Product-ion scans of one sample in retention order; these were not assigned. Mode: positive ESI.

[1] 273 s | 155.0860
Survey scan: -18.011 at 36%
          MZ    Rel. Int.
=========================
     43.0434            3
     54.0349            3
     68.0510            6
     69.9621            3
     81.0490            3
     95.0645          100
     95.9228            3
     96.0757            3
    109.0802           17
    137.0822           11

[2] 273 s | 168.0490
          MZ    Rel. Int.
=========================
     43.0332           20
     44.0515           20
     59.0523           20
     69.0435           20
     77.0423           20
     84.9979           20
     85.9738           20
    105.0638           30
    120.0859          100
    122.0901           50

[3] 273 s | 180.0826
          MZ    Rel. Int.
=========================
     45.0363           15
     56.9652          100
     57.0713           15
     96.0619           15
     97.9902            7
    103.0610            7
    121.0674            7
    122.0886           15
    126.0205            7
    138.0795           15

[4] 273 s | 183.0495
          MZ    Rel. Int.
=========================
     44.0496           41
     56.9673           41
     73.0409           75
     73.9482           25
     84.0006           25
     98.9805           25
    100.9744          100
    108.0172           33
    108.9995           62
    126.0284           41

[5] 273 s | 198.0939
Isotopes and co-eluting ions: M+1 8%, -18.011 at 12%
          MZ    Rel. Int.
=========================
     54.9864            4
     71.9532            6
     96.0564           51
     98.9777          100
    110.0747            8
    120.0613            2
    138.0679           54
    156.0814            2

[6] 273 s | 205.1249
          MZ    Rel. Int.
=========================
     55.0563           14
     60.0457           11
     72.0808           45
     98.9763           28
    118.0693          100
    132.0869           38
    143.0815           14
    144.0869           24
    146.0623           79
    170.0621           18

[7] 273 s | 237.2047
          MZ    Rel. Int.
=========================
     70.0667           12
     74.0267           24
     91.0531           12
     95.0672           12
     98.9818           24
    108.0479           49
    118.0754           24
    125.0710           61
    146.0640          100
    149.0206           24

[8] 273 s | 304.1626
          MZ    Rel. Int.
=========================
     74.0630           50
     79.0136           50
     86.0598           50
    104.9918           50
    113.0583          100
    116.0500           50
    121.0659          100
    123.1640           50
    130.9362          100
    200.9444          100

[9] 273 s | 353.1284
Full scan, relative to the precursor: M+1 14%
          MZ    Rel. Int.
=========================
     59.0599           16
    128.0575           16
    132.1031           16
    144.0683           16
    160.0462           16
    174.0679           23
    182.9886           16
    198.9849          100
    204.0381           66
    312.0831           45

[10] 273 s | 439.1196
          MZ    Rel. Int.
=========================
     89.0832           33
    152.0675           67
    176.0725           67
    210.0622           67
    312.9353           67
    341.1342           67
    357.1198           67
    396.1106           67
    421.1243           67
    439.1184          100

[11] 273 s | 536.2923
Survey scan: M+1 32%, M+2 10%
          MZ    Rel. Int.
=========================
    147.0644           28
    155.0874           47
    221.0946           37
    268.1718           47
    269.1208           28
    281.0615          100
    337.1950           37
    341.0304           37
    355.2076           47
    415.0410           47

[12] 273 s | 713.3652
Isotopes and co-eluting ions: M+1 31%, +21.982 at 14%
          MZ    Rel. Int.
=========================
    328.1646           23
    346.1806           23
    411.1991           28
    429.2179           75
    447.2278           17
    512.2413           17
    530.2731          100
    548.2877           17
    677.3430           39
    695.3468           23

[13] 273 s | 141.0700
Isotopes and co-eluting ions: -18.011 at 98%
          MZ    Rel. Int.
=========================
     42.0369            2
     54.0360            3
     81.0478          100
     82.0516            4
     95.0659           22
    123.0579           17

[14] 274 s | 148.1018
          MZ    Rel. Int.
=========================
     45.0344           14
     46.9972           20
     56.0514           11
     58.0651           31
     60.0828           11
     74.0074          100
     81.0452           14
     88.0226           18
     95.0576            7
    102.0066            7

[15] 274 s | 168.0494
          MZ    Rel. Int.
=========================
     43.0277           56
     44.0505           70
     59.0480           73
     84.9953           56
     87.0810           79
    103.0568           42
    108.0172           56
    120.0798          100
    122.0901           56
    126.0237           77

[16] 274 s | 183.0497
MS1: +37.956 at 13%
          MZ    Rel. Int.
=========================
     44.0515           21
     73.0409          100
     98.9777           21
    100.9801           44
    102.0804           28
    108.0143           46
    109.0024           79
    112.0102           21
    126.0252           56
    136.0115           28

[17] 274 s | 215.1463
          MZ    Rel. Int.
=========================
     70.0667          100
     72.9377            4
     73.0409            4
     83.9993            4
     98.9777           35
    100.9758            4
    108.0113            4
    112.9254            7
    114.9535            4
    154.9370           18

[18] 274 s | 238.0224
          MZ    Rel. Int.
=========================
     59.0513           50
     70.0655          100
     74.0267           50
     86.0976           75
     98.9791           50
    125.0757           50
    125.9858           50
    146.0640           75
    147.0746           50
    196.9265           50

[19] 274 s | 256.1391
          MZ    Rel. Int.
=========================
     44.0515           32
     45.0335           32
     81.9626           49
     83.9993           32
     86.0976           32
     98.9777          100
    112.9268           32
    146.0572           32
    154.9422           81
    196.9522           65

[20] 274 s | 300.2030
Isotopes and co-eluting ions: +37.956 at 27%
          MZ    Rel. Int.
=========================
     43.0544            7
     70.0655          100
     98.9791           27
    100.9843           13
    141.1064           27
    154.9370           20
    170.0584           13
    172.9461           13
    196.9502           65
    214.9647           40

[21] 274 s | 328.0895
          MZ    Rel. Int.
=========================
     69.8951            6
     70.0667            6
     98.9874           13
    135.9787           13
    152.0709           13
    154.9370           13
    169.9961           13
    196.9502           13
    214.9606          100
    226.9738           13

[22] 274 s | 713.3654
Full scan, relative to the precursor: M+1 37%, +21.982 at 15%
          MZ    Rel. Int.
=========================
    169.9906           15
    267.1417           15
    310.1496           15
    328.1595           15
    368.2050           15
    411.1991           23
    429.2150          100
    447.2188           30
    530.2698           73
    677.3430           68

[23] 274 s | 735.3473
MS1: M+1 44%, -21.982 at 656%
          MZ    Rel. Int.
=========================
     70.0985            2
     86.0780            2
    125.9322            2
    260.0345            2
    354.9851            2
    429.2179            3
    512.2382            3
    530.2569            3
    677.3540            3
    735.3479          100

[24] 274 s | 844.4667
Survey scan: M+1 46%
          MZ    Rel. Int.
=========================
    368.1969           17
    411.9289           17
    447.2307           25
    530.2731           33
    548.2877           25
    677.3467           17
    695.3727           17
    713.3577           42
    735.3441          100
    747.9241           17

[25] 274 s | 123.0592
          MZ    Rel. Int.
=========================
     40.0179            5
     41.0280           16
     42.0360          100
     45.9024            5
     53.0405           16
     64.0425            5
     78.0359           27
     80.0525           54
     81.0452           16
     95.0658           11

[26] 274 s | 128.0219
          MZ    Rel. Int.
=========================
     42.0323            3
     43.0184            2
     44.0505          100
     66.9644            6
     80.9819            2
     82.0681            4
    110.0126            2

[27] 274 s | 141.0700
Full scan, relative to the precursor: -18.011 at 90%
          MZ    Rel. Int.
=========================
     42.0351            3
     54.0339            2
     81.0464          100
     82.0541            8
     95.0630           19
    123.0578            9

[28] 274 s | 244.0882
          MZ    Rel. Int.
=========================
     81.0477           60
     82.9989           80
     95.0589           40
    101.0082          100
    111.0084           40
    112.0548           60
    118.0860           40
    123.0563           60
    124.0279           60
    143.0461           40

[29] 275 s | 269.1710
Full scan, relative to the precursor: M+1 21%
          MZ    Rel. Int.
=========================
     56.9662            4
     81.0452            6
     83.0642            6
     93.0459            7
    110.0746          100
    127.0258            6
    156.0847           15
    163.9778           38
    167.9627            7
    178.1427            6

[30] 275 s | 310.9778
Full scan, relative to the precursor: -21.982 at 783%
          MZ    Rel. Int.
=========================
     44.0523           25
     46.0082           25
     86.1001           25
     98.0625           25
    110.0746          100
    120.0797           25
    136.9324           25
    145.8907           25
    163.9742           50
    288.9880           50

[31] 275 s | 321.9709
          MZ    Rel. Int.
=========================
     98.9804           13
    109.0757            6
    134.1346            6
    144.8452            6
    154.9298            6
    163.9742           19
    214.9583          100
    235.0884           13
    305.1969           13
    321.9666           13

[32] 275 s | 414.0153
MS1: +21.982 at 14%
          MZ    Rel. Int.
=========================
    163.9742            6
    288.9952          100
    307.0041            3

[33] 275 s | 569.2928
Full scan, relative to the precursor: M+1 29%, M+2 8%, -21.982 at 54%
          MZ    Rel. Int.
=========================
     51.0564            2
    126.0220            2
    132.1062            2
    163.9724           17
    288.9952          100
    307.0041            7
    414.0077            5
    422.2206            5
    437.9879            5
    569.2852           35

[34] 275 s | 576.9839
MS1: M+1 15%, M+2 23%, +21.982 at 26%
          MZ    Rel. Int.
=========================
     81.1046            2
    105.1372            2
    126.0251            2
    136.9307            2
    137.9225            2
    350.1005            4
    451.9653          100
    469.9873            4
    569.2852            7
    576.9899           11

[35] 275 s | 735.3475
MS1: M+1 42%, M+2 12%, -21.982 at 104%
          MZ    Rel. Int.
=========================
     52.9188           10
     70.9316           10
     93.9795           10
    104.8607           10
    395.0453           40
    396.0347           30
    451.9564           20
    539.0399           20
    576.9798           20
    735.3434          100

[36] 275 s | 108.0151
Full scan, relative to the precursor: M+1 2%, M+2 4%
          MZ    Rel. Int.
=========================
     41.0207           86
     42.0369          100
     42.9097           86
     43.0424           86
     44.0551           86
     45.9843           86
     48.0171           86
     66.0509          100
     73.9976          100
     81.0451          100

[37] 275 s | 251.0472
          MZ    Rel. Int.
=========================
     44.0514            3
    108.0141           13
    126.0266          100

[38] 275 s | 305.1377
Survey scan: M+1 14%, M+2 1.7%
          MZ    Rel. Int.
=========================
    108.0126           10
    110.0775           10
    112.0889           19
    126.0251          100
    150.0619           25
    156.0811            9
    199.0937            7
    226.1062            9
    243.1287           11
    270.1012           14

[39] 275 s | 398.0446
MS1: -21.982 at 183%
          MZ    Rel. Int.
=========================
     86.0975            3
    126.0235           12
    132.1061            3
    148.0082          100
    150.0601            3
    191.0387            3
    270.0966            4
    273.0146           55
    288.9951           11
    291.0222            3

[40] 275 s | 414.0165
          MZ    Rel. Int.
=========================
    163.9741            6
    288.9951          100
    307.0040            3

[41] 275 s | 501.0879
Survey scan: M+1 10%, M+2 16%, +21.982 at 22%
          MZ    Rel. Int.
=========================
    126.0251          100
    251.0459           95
    288.9951           11

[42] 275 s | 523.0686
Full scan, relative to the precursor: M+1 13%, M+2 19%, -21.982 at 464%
          MZ    Rel. Int.
=========================
    126.0251           13
    148.0082          100
    251.0459           18
    273.0285           55
    398.0340           17

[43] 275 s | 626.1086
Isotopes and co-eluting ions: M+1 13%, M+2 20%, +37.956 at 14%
          MZ    Rel. Int.
=========================
    126.0251            6
    251.0459          100
    376.0665           16

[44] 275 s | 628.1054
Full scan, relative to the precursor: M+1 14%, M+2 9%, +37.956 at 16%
          MZ    Rel. Int.
=========================
    126.0266            8
    128.0224            2
    251.0459          100
    252.0467            3
    253.0428           43
    376.0692           13
    378.0587           10

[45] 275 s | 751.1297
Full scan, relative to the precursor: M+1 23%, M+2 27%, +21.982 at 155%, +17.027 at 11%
          MZ    Rel. Int.
=========================
    126.0251           12
    251.0459           38
    253.0450            3
    376.0665           88
    501.0867          100
    626.1045            8

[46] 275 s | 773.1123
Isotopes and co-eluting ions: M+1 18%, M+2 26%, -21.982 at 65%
          MZ    Rel. Int.
=========================
    273.0239            2
    398.0452           15
    501.0804            3
    523.0704          100
    648.0897            3

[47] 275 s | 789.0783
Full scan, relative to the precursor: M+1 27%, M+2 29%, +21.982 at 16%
          MZ    Rel. Int.
=========================
    273.0262            3
    289.0142            3
    398.0452           10
    412.7446            3
    414.0190           70
    415.0118            3
    476.5175           28
    523.0704           75
    539.0430          100
    664.0468           50

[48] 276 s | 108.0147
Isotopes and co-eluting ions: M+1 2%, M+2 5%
          MZ    Rel. Int.
=========================
     40.9353           86
     42.9899           86
     44.0561          100
     45.0551           86
     46.9634           86
     48.9477           86
     50.9641           86
     62.9963           86
     64.0740           86
     71.9102          100

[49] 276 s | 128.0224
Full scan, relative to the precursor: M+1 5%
          MZ    Rel. Int.
=========================
     44.0505          100
     66.9678            5

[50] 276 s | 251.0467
          MZ    Rel. Int.
=========================
     44.0505            4
    108.0141           14
    126.0266          100

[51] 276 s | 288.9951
          MZ    Rel. Int.
=========================
    108.0141           16
    126.0251          100
    163.9741           51
    181.9821            2

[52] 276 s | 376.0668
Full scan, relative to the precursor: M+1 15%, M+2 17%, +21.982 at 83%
          MZ    Rel. Int.
=========================
    108.0141            2
    126.0251          100
    163.9723            2

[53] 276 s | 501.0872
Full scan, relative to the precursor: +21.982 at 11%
          MZ    Rel. Int.
=========================
    126.0266          100
    251.0459           84

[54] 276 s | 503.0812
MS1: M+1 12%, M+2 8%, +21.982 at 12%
          MZ    Rel. Int.
=========================
    108.0185            2
    126.0251          100
    128.0224           22
    251.0459           57
    252.0467            2
    253.0405           36

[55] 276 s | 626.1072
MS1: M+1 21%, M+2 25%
          MZ    Rel. Int.
=========================
    126.0251            8
    251.0459          100
    376.0665           17

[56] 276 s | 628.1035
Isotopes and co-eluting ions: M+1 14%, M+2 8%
          MZ    Rel. Int.
=========================
    126.0235            9
    251.0459          100
    252.0467            2
    253.0450           36
    376.0638           15
    378.0587           13

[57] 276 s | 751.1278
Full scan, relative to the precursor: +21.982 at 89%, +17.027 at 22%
          MZ    Rel. Int.
=========================
    126.0251            8
    251.0414           50
    253.0428            3
    376.0665           84
    501.0899          100
    626.1045            5
    751.1282            3

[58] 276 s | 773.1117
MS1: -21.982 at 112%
          MZ    Rel. Int.
=========================
    273.0239            3
    376.0583            7
    398.0508           19
    501.0899            4
    523.0704          100
    648.0897            4
    773.1024            4

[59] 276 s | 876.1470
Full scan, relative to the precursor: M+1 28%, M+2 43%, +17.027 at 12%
          MZ    Rel. Int.
=========================
    251.0414            6
    376.0610            6
    398.0536            4
    501.0899           49
    523.0704           19
    626.1045          100
    751.1320            9

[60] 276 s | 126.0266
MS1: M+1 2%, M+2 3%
          MZ    Rel. Int.
=========================
     42.0351            3
     44.0514          100
     64.9715            5

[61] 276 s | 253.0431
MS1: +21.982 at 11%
          MZ    Rel. Int.
=========================
     44.0505           14
    108.0142           19
    110.0083           17
    126.0252          100
    128.0209           81

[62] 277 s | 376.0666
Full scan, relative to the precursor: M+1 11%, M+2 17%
          MZ    Rel. Int.
=========================
    108.0113            3
    110.0732            2
    126.0268          100

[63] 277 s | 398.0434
          MZ    Rel. Int.
=========================
    126.0252           21
    132.1078            2
    148.0083          100
    273.0148           42
    288.9930            8
    291.0225            3

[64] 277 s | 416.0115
          MZ    Rel. Int.
=========================
     86.0976            4
    120.0813            4
    126.0268            4
    148.0083           16
    163.9796            8
    165.0612            8
    165.9688            8
    273.0172            8
    288.9930           65
    290.9913          100

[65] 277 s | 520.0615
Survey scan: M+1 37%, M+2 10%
          MZ    Rel. Int.
=========================
    126.0252           77
    128.0193           16
    251.0439          100
    252.0469            6
    253.0408           87
    270.0206           88
    288.9954            3
    290.9985            3
    395.0315            5
    414.0164           60

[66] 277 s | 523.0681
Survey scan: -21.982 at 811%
          MZ    Rel. Int.
=========================
    126.0283            3
    148.0100          100
    251.0439            4
    253.0430            3
    270.0252            4
    273.0264           80
    398.0455           16

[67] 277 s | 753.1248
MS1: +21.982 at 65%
          MZ    Rel. Int.
=========================
    148.0083           71
    251.0483           39
    253.0452           26
    273.0241           30
    376.0614           69
    378.0645           45
    398.0399           14
    501.0777           38
    503.0805          100
    628.1040           14

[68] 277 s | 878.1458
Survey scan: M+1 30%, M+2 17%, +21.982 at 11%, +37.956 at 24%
          MZ    Rel. Int.
=========================
    251.0439           10
    252.0447            7
    376.0723           14
    378.0699            7
    501.0809           34
    503.0868           46
    626.1015           44
    628.1075          100
    753.1176           25
    753.3992           17

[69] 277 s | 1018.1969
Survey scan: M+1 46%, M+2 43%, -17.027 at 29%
          MZ    Rel. Int.
=========================
    143.1151            2
    251.0372            2
    501.0840            3
    503.0994            2
    626.1155           16
    628.0970            4
    751.1365           72
    813.6347            3
    876.1491          100
   1001.1784           22

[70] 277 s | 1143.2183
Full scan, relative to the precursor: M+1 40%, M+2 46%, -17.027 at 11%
          MZ    Rel. Int.
=========================
    626.1085            4
    751.1250           10
    876.1491           36
    938.6591            2
   1001.1740          100
   1002.1569            2
   1018.1790            3
   1126.1948           14

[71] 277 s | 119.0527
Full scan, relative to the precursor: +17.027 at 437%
          MZ    Rel. Int.
=========================
     41.0406            2
     42.0342            5
     44.9844            5
     56.0598            5
     58.0683           12
     59.0718           12
     65.0406          100
     75.0264            9
     91.0571           57
    119.0563            5

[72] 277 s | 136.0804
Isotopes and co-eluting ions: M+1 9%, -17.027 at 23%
          MZ    Rel. Int.
=========================
     65.0406           18
     77.0410            5
     79.0560            3
     91.0571          100
    107.0538           18
    118.0708            2
    119.0378            7

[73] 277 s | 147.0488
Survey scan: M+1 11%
          MZ    Rel. Int.
=========================
     41.0406            4
     56.0503            4
     64.9273            7
     65.0406           53
     74.0158            4
     77.0410            5
     84.0817           43
     91.0558          100
    107.0509            5
    119.0517           35

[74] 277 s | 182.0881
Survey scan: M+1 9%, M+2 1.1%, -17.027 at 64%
          MZ    Rel. Int.
=========================
     77.0410            5
     91.0571          100
     95.0521           31
    107.0524            3
    118.0692            2
    119.0532           48
    123.0485           36
    136.0802           32

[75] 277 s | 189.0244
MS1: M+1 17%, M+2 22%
          MZ    Rel. Int.
=========================
     65.0395            4
     77.0398            6
     91.0571          100
     95.0521           27
    107.0509            4
    118.0677            5
    119.0532           42
    123.0485           29
    136.0802           36
    147.9947            2

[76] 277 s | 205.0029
          MZ    Rel. Int.
=========================
     56.9662           46
     85.9907            7
    100.0093            8
    118.0662           28
    120.9267           11
    132.0869            6
    144.0851           14
    146.0656           29
    163.9760          100
    181.9842            6

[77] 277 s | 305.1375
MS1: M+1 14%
          MZ    Rel. Int.
=========================
    110.0732           52
    112.0905           51
    124.0796           25
    150.0603          100
    214.1042           27
    226.1043           34
    232.1158           27
    243.1333           31
    244.1182           26
    270.0991           56

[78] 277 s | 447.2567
          MZ    Rel. Int.
=========================
    110.0732           36
    112.0905           53
    150.0620           76
    214.1083           42
    226.1022           40
    232.1158           44
    243.1377           46
    244.1204           36
    270.0968           84
    447.2602          100

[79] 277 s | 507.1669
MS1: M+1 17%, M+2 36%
          MZ    Rel. Int.
=========================
     86.0976            8
    126.0252           13
    132.1046          100
    182.0885           13
    251.0528           17
    253.0452            8
    257.1281           17
    288.9882            8
    350.0218            8
    447.2573           17

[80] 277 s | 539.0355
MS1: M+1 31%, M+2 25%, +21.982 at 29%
          MZ    Rel. Int.
=========================
    141.9272            3
    163.9814           14
    184.0775            5
    271.9732            3
    289.0001           47
    307.0018            3
    414.0107          100
    415.0093            3

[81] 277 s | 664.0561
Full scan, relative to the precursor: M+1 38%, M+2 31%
          MZ    Rel. Int.
=========================
    136.0622            3
    163.9832            5
    260.0253            3
    289.0001            8
    414.0164          100
    428.0597            4
    434.2900            3
    476.5241            4
    524.0903            3
    539.0435            3

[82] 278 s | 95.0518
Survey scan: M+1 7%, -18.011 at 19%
          MZ    Rel. Int.
=========================
     41.0397            8
     50.0184           14
     51.0263           21
     53.0385            8
     53.9977            3
     54.9999            3
     65.0395            8
     67.0518            3
     77.0410          100
     95.0521            8

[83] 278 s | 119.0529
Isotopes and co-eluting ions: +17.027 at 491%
          MZ    Rel. Int.
=========================
     55.0542           20
     56.0587           63
     57.0564            7
     58.0619           14
     59.0707            5
     65.0395          100
     72.0832           11
     73.0865           52
     75.0264            6
     91.0585           83

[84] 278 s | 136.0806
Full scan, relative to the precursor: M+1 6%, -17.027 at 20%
          MZ    Rel. Int.
=========================
     65.0406           16
     77.0410            4
     91.0571          100
    107.0509           17
    119.0501            3

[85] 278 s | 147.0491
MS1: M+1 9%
          MZ    Rel. Int.
=========================
     56.0503            5
     64.9284            2
     65.0406           46
     75.0252            4
     77.0422            4
     84.0817           41
     91.0558          100
    103.0596            2
    107.0524            4
    119.0517           29

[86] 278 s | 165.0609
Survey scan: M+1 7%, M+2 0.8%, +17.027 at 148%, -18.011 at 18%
          MZ    Rel. Int.
=========================
     53.0416            7
     65.0395            6
     77.0410           54
     83.0002           23
     91.0558           40
     95.0521          100
    103.0567            6
    111.0055           17
    119.0517           36
    123.0485           18

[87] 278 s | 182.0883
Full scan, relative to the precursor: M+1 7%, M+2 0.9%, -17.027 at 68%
          MZ    Rel. Int.
=========================
     77.0410            6
     91.0571          100
     95.0521           34
    107.0524            3
    118.0692            2
    119.0532           50
    123.0485           39
    136.0802           32
    147.0490            2

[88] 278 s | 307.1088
          MZ    Rel. Int.
=========================
     53.0406            4
     77.0410            4
     91.0571          100
     95.0521           33
    119.0532           46
    123.0485           51
    136.0819           80
    147.0473           12
    165.0612           40
    182.0866            7

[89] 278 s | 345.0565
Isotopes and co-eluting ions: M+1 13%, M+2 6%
          MZ    Rel. Int.
=========================
     56.9673            2
    123.0470            3
    136.0802            4
    163.9724          100
    165.0630            5
    181.9880            3
    300.0386           16
    345.0518            3

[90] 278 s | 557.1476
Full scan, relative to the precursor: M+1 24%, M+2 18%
          MZ    Rel. Int.
=========================
    126.0299            5
    136.0786            3
    163.9760           23
    182.0866          100
    251.0439           10
    307.1077           13
    428.0597            3
    516.0875            3
    557.1421            5

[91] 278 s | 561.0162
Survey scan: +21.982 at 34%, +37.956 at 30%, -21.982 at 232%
          MZ    Rel. Int.
=========================
    148.0049           33
    182.0885           33
    254.1553           25
    272.1725           33
    310.9816           41
    325.1925           49
    343.2190           33
    414.2996           25
    435.9845          100
    442.2839           49

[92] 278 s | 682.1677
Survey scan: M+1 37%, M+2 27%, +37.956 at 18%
          MZ    Rel. Int.
=========================
    169.9942           24
    171.1230            8
    182.0885           39
    201.9117            8
    251.0394           49
    307.1053          100
    376.0668           39
    436.0080           24
    501.0809           16
    523.0131           16

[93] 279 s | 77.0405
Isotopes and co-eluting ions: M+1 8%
          MZ    Rel. Int.
=========================
     43.0627           43
     44.0598           43
     44.9251           43
     45.8996           50
     46.8720           50
     50.0214           43
     51.0253          100
     53.4939           50
     57.0363           50
     61.8196           50

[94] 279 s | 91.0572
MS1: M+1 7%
          MZ    Rel. Int.
=========================
     41.0424            5
     50.0174            2
     51.0243            4
     61.0079            2
     62.0164            2
     63.0243           21
     65.0406          100
     89.0394            2
     91.0558           45

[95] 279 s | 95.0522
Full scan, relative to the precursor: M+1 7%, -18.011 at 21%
          MZ    Rel. Int.
=========================
     41.0388            7
     45.0212            3
     50.0204            7
     51.0223           53
     53.0426            7
     55.0197            7
     65.0395            7
     77.0398          100
     91.0558            7
     95.0535           13

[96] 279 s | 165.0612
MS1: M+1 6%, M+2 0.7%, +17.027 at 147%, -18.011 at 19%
          MZ    Rel. Int.
=========================
     53.0385            8
     65.0395            9
     77.0398           72
     82.9989           28
     91.0558           56
     95.0521          100
    109.0655            7
    111.0055           13
    119.0517           35
    123.0470           39

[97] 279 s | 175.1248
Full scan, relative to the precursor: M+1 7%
          MZ    Rel. Int.
=========================
     60.0555            6
     70.0667          100
     72.0832            4
     77.0385            9
     91.0544            4
     95.0507           15
    111.0114            4
    116.0742            4
    119.0547            4
    130.0996            8

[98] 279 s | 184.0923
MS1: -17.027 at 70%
          MZ    Rel. Int.
=========================
     82.9989           39
     91.0571          100
     92.0576           22
     93.0636           44
     95.0535           25
    119.0547           39
    121.0581           52
    125.0521           38
    136.0786           29
    138.0844           23

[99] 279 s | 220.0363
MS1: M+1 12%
          MZ    Rel. Int.
=========================
     56.9683           75
     85.0329           75
     91.0558           50
     92.0590           50
     97.0603           50
    101.0111           50
    133.0010          100
    147.0132           75
    157.0819          100
    206.0121           75

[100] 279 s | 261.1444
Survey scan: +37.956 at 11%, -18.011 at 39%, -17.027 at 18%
          MZ    Rel. Int.
=========================
     56.9662           49
     81.9994           17
     86.0976           26
     98.9790           34
    133.0010           34
    147.9912           26
    174.0289           34
    199.0919           34
    206.0202          100
    220.0383           26

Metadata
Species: Homo sapiens
Acquired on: ABI Sciex 6600 TripleTOF
Preparation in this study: Cells extracted with acetonitrile:methanol:water 2:2:1 with labeled internal standards, homogenized, sonicated, dried, reconstituted in 50% acetonitrile; HILIC (BEH Amide) UPLC with TripleTOF 6600 IDA, positive mode.
This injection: strain: MCF-7; genotype: wild type; material: breast cancer cells; chromatography: Reversed phase; ACQUITY UPLC BEH Amide (100 x 2.1mm,1.7um)
Dataset: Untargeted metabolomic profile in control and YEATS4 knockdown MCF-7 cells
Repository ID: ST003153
